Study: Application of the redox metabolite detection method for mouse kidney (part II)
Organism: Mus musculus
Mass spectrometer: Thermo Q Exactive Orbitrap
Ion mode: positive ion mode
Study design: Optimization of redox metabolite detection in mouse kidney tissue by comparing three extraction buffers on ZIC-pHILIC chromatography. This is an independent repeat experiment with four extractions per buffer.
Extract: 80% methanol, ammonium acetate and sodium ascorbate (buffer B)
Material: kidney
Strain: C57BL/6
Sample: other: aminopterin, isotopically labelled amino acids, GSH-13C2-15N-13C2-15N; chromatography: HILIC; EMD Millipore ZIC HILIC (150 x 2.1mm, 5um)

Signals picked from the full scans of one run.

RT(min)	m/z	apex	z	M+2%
5.67	144.109	2.9e5	-	-
5.67	205.119	2.5e5	-	-
5.67	319.140	2.3e5	-	-
5.67	200.032	1.7e5	-	-
5.67	558.220	1.3e5	-	-
5.67	908.205	1.1e5	-	-
5.67	328.011	1.0e5	-	-
5.67	166.048	9.0e4	-	-
5.69	316.086	3.0e5	-	-
5.69	188.176	9.1e4	-	-
5.72	149.023	3.9e5	-	-
5.72	146.053	2.9e5	-	-
5.72	232.129	2.5e5	-	-
5.72	589.123	1.9e5	-	-
5.72	616.176	1.5e5	-	-
5.72	347.217	1.4e5	-	-
5.72	135.080	1.3e5	-	-
5.74	233.113	4.3e5	-	-
5.74	151.144	3.8e5	-	-
5.74	313.143	2.0e5	-	-
5.74	250.051	1.7e5	-	-
5.74	471.152	1.7e5	-	-
5.74	260.107	1.5e5	-	-
5.74	115.123	1.1e5	-	-
5.77	85.028	1.0e6	-	-
5.77	452.139	2.1e5	-	-
5.79	195.101	2.3e5	-	-
5.79	185.061	1.3e5	-	-
5.82	163.073	7.1e5	-	-
5.82	194.084	3.5e5	-	-
5.82	152.071	3.0e5	-	-
5.82	137.002	2.8e5	-	-
5.82	137.038	2.6e5	-	-
5.82	174.128	2.0e5	-	-
5.84	186.112	9.6e5	-	-
5.84	205.120	9.0e5	-	-
5.84	360.107	7.7e5	-	-
5.84	144.065	6.6e5	-	-
5.84	146.980	5.2e5	-	-
5.84	204.107	4.8e5	-	-
5.84	577.125	4.6e5	-	-
5.84	222.043	4.3e5	-	-
5.84	102.091	3.3e5	-	-
5.84	204.089	2.9e5	-	-
5.84	249.185	2.8e5	-	-
5.84	228.232	2.7e5	-	-
5.84	110.035	2.7e5	-	-
5.84	219.174	2.6e5	-	-
5.84	277.103	2.5e5	-	-
5.84	362.217	2.4e5	-	-
5.84	245.149	1.9e5	-	-
5.84	663.125	1.6e5	-	-
5.84	73.028	1.5e5	-	-
5.86	204.046	5.2e5	-	-
5.86	141.066	4.6e5	-	-
5.86	581.132	3.1e5	-	-
5.89	100.112	4.4e5	-	-
5.89	246.108	3.5e5	-	-
5.89	200.092	3.0e5	-	-
5.89	464.373	2.8e5	-	-
5.89	91.769	1.8e5	-	-
5.89	297.144	1.8e5	-	-
5.91	342.177	9.1e5	-	-
5.91	267.134	7.2e5	-	-
5.91	184.064	3.2e5	-	-
5.91	146.165	2.6e5	-	-
5.94	205.120	9.8e5	-	-
5.94	357.188	6.6e5	-	-
5.94	118.069	6.1e5	-	-
5.94	373.062	5.8e5	-	-
5.94	852.179	2.6e5	-	-
5.96	381.085	7.0e5	-	-
5.96	273.048	2.6e5	-	-
5.96	303.191	2.6e5	-	-
5.99	137.053	6.0e5	-	-
5.99	285.082	4.0e5	-	-
5.99	408.149	2.6e5	-	-
6.01	292.066	3.1e5	-	-
6.01	356.279	2.6e5	-	-
6.04	119.035	4.3e5	-	-
6.04	237.170	3.9e5	-	-
6.04	418.139	3.9e5	-	-
6.04	92.110	2.4e5	-	-
6.06	313.052	4.7e5	-	-
6.06	187.126	4.6e5	-	-
6.06	372.151	4.5e5	-	-
6.06	191.175	3.8e5	-	-
6.06	236.162	3.6e5	-	-
6.06	186.022	3.1e5	-	-
6.08	140.068	6.1e5	-	-
6.08	91.769	2.1e5	-	-
6.11	73.089	2.3e5	-	-
6.13	176.139	4.1e5	-	-
6.13	365.228	3.4e5	-	-
6.13	353.120	2.5e5	-	-
6.16	219.195	3.8e5	-	-
6.16	479.149	3.5e5	-	-
6.16	342.118	2.7e5	-	-
6.18	218.139	6.5e5	-	-
6.18	121.094	4.1e5	-	-
6.18	158.154	3.7e5	-	-
6.18	304.248	2.2e5	-	-
6.21	104.053	6.7e5	-	-
6.21	233.003	4.6e5	-	-
6.21	420.319	3.6e5	-	-
6.21	497.134	3.1e5	-	-
6.21	102.055	2.6e5	-	-
6.21	227.043	2.1e5	-	-
6.21	409.185	2.1e5	-	-
6.23	234.145	7.5e5	-	-
6.23	117.947	3.8e5	-	-
6.23	204.032	3.6e5	-	-
6.23	118.103	3.1e5	-	-
6.23	760.585	2.1e5	-	-
6.23	159.092	2.1e5	-	-
6.23	249.061	1.6e5	-	-
6.26	387.176	1.0e6	1	-
6.26	211.069	9.7e5	-	-
6.26	359.145	8.7e5	-	-
6.26	172.060	7.0e5	-	-
6.26	227.079	4.4e5	-	-
6.26	277.199	3.4e5	-	-
6.26	172.115	2.3e5	-	-
6.28	202.180	6.5e5	-	-
6.28	243.053	6.1e5	-	-
6.28	162.022	4.9e5	-	-
6.28	182.104	4.5e5	-	-
6.28	161.092	2.6e5	-	-
6.28	102.055	2.4e5	-	-
6.28	448.363	2.3e5	-	-
6.28	272.125	1.4e5	-	-
6.28	782.569	1.2e5	-	-
6.30	189.039	9.1e5	1	-
6.30	406.208	4.2e5	1	-
6.30	867.191	3.3e5	-	-
6.30	129.018	2.0e5	-	-
6.30	793.593	1.8e5	-	-
6.30	89.107	1.2e5	-	-
6.30	118.066	1.1e5	-	-
6.30	206.066	8.8e4	-	-
6.33	251.069	3.7e5	-	-
6.33	120.065	2.9e5	-	-
6.33	361.041	2.3e5	-	-
6.33	318.191	2.0e5	-	-
6.33	175.002	1.7e5	-	-
6.33	214.180	1.3e5	-	-
6.33	171.100	1.2e5	-	-
6.33	233.915	9.6e4	-	-
6.33	117.102	9.4e4	-	-
6.33	260.106	9.1e4	-	-
6.35	146.980	6.7e5	-	-
6.35	286.139	3.6e5	-	-
6.35	192.050	2.5e5	-	-
6.35	201.030	2.4e5	-	-
6.35	260.070	1.5e5	-	-
6.35	148.060	1.4e5	-	-
6.35	315.166	1.3e5	-	-
6.35	103.956	1.3e5	-	-
6.35	415.042	1.3e5	-	-
6.35	304.300	1.3e5	-	-
6.35	136.105	9.2e4	-	-
6.35	259.111	9.1e4	-	-
6.35	360.178	9.0e4	-	-
6.35	619.163	8.4e4	-	-
6.35	213.160	6.9e4	-	-
6.38	146.081	1.3e5	-	-
6.38	759.572	9.5e4	-	-
6.38	89.060	7.9e4	-	-
6.40	152.071	1.4e5	-	-
6.40	251.139	1.3e5	-	-
6.40	166.107	1.3e5	-	-
6.40	205.082	1.1e5	-	-
6.40	448.290	9.3e4	-	-
6.43	316.175	5.6e5	1	-
6.43	176.128	5.4e5	-	-
6.43	407.269	3.1e5	-	-
6.43	319.136	2.2e5	-	-
6.43	258.108	2.0e5	-	-
6.43	207.080	1.4e5	-	-
6.43	173.042	1.1e5	-	-
6.43	144.927	9.0e4	-	-
6.43	438.379	8.8e4	-	-
6.43	399.346	7.1e4	-	-
6.43	488.358	6.7e4	-	-
6.45	284.197	4.7e5	-	-
6.45	218.113	4.0e5	-	-
6.45	391.284	3.7e5	-	-
6.45	339.264	3.3e5	-	-
6.45	201.087	3.0e5	-	-
6.45	311.164	2.6e5	1	-
6.45	203.139	2.6e5	-	-
6.45	231.000	2.3e5	-	-
6.45	342.213	1.7e5	-	-
6.45	261.055	1.2e5	-	-
6.45	239.149	1.0e5	-	-
6.45	246.133	9.6e4	-	-
6.45	156.077	7.0e4	-	-
6.45	417.040	6.6e4	-	-
6.48	119.016	1.0e6	1	-
6.48	423.197	9.1e5	1	-
